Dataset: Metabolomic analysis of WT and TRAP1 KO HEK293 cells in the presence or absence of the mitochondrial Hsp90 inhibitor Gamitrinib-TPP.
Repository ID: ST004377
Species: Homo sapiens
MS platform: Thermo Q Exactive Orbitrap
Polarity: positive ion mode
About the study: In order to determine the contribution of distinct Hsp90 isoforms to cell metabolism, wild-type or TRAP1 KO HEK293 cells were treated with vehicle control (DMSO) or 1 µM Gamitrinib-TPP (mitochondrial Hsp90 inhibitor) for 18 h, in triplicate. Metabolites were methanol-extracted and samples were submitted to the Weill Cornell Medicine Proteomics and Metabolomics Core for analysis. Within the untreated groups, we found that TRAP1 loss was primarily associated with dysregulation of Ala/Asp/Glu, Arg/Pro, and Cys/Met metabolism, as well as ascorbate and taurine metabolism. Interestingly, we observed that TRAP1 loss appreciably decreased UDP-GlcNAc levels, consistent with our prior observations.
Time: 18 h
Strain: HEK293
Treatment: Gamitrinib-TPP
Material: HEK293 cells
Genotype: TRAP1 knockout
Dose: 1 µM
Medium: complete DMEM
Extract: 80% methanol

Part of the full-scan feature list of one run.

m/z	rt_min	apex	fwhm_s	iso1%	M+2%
148.043	8.04	3.7e4	16	-	-
150.066	8.04	3.5e4	13	-	-
194.085	8.04	2.9e4	88	-	-
130.065	8.04	2.4e4	17	-	-
359.038	8.04	2.3e4	12	-	-
265.177	8.04	1.6e4	52	-	-
255.032	8.04	1.4e4	13	-	-
289.053	8.06	4.7e4	18	-	-
270.058	8.06	3.4e4	13	-	-
251.981	8.06	3.3e4	16	-	-
249.989	8.06	2.0e4	13	-	-
243.053	8.06	1.3e4	5	-	-
276.025	8.08	9.3e4	17	-	-
232.049	8.08	6.6e4	14	-	-
352.011	8.08	3.6e4	17	-	-
221.092	8.08	2.6e4	13	-	-
253.978	8.08	1.7e4	6	-	-
295.057	8.08	1.4e4	13	-	-
74.023	8.08	1.3e4	5	-	-
254.031	8.10	7.1e4	16	-	-
311.035	8.10	6.0e4	16	-	-
209.996	8.10	4.2e4	16	-	-
299.986	8.10	3.8e4	14	-	-
365.055	8.10	3.2e4	12	-	-
270.009	8.10	2.4e4	16	-	-
343.060	8.10	1.8e4	8	-	-
310.000	8.10	1.5e4	14	-	-
291.999	8.10	1.5e4	13	-	-
314.009	8.10	1.5e4	17	-	-
256.028	8.10	1.3e4	9	-	-
204.134	8.12	1.2e5	17	-	-
234.015	8.12	8.0e4	16	-	-
279.000	8.12	3.1e4	18	-	-
150.050	8.12	2.9e4	12	-	-
334.964	8.12	2.8e4	17	-	-
248.026	8.12	2.1e4	13	-	-
327.008	8.12	1.7e4	58	-	-
229.155	8.12	1.6e4	30	-	-
438.938	8.12	1.5e4	9	-	-
121.974	8.12	1.4e4	54	-	-
201.123	8.12	1.4e4	9	-	-
150.063	8.15	5.8e4	13	-	-
203.103	8.15	4.4e4	12	-	-
316.018	8.15	1.9e4	13	-	-
366.044	8.15	1.5e4	10	-	-
150.077	8.15	1.4e4	8	-	-
434.014	8.15	1.3e4	12	-	-
252.016	8.17	6.7e4	16	-	-
217.006	8.17	5.2e4	18	-	-
200.997	8.17	3.3e4	10	-	-
156.985	8.17	2.2e4	16	-	-
195.011	8.17	2.0e4	17	-	-
240.967	8.17	1.6e4	14	-	-
185.092	8.17	1.5e4	48	-	-
148.060	8.17	1.3e4	14	-	-
256.998	8.17	1.3e4	10	-	-
208.133	8.17	1.3e4	31	-	-
236.038	8.19	1.0e5	18	13	18
277.014	8.19	5.9e4	21	-	-
150.977	8.19	4.0e4	16	-	-
261.156	8.19	3.0e4	18	-	-
174.995	8.19	2.5e4	16	-	-
316.954	8.19	1.9e4	14	-	-
323.002	8.19	1.8e4	13	-	-
143.118	8.19	1.3e4	30	-	-
292.992	8.21	6.6e4	17	-	-
307.025	8.21	2.8e4	12	-	-
359.017	8.21	2.2e4	21	-	-
176.029	8.21	2.2e4	17	-	-
250.981	8.21	1.9e4	16	-	-
374.995	8.21	1.8e4	14	-	-
218.936	8.21	1.8e4	14	-	-
194.118	8.25	1.9e5	271	-	-
166.072	8.25	1.1e5	18	-	-
276.126	8.25	1.6e4	9	-	-
219.980	8.25	1.3e4	10	-	-
207.081	8.28	2.0e4	25	-	-
96.922	8.30	1.4e4	58	-	-
403.916	8.32	1.7e4	18	-	-
329.910	8.32	1.5e4	16	-	-
268.998	8.32	1.3e4	18	-	-
354.285	8.32	1.3e4	29	-	-
148.097	8.34	9.1e4	31	-	-
189.970	8.34	7.9e4	20	-	-
147.959	8.34	4.9e4	20	-	-
278.955	8.34	2.2e4	20	-	-
323.909	8.34	2.0e4	50	-	-
250.949	8.34	1.9e4	22	-	-
209.052	8.34	1.7e4	18	-	-
229.905	8.34	1.7e4	16	-	-
193.002	8.34	1.3e4	49	-	-
204.994	8.34	1.3e4	17	-	-
262.982	8.36	1.4e5	26	-	-
123.941	8.36	5.2e4	25	-	-
265.956	8.36	3.9e4	16	-	-
229.962	8.36	3.7e4	18	-	-
213.931	8.36	3.7e4	17	-	-
344.984	8.36	3.5e4	20	-	-
164.930	8.36	2.7e4	35	-	-
202.056	8.36	2.2e4	117	-	-
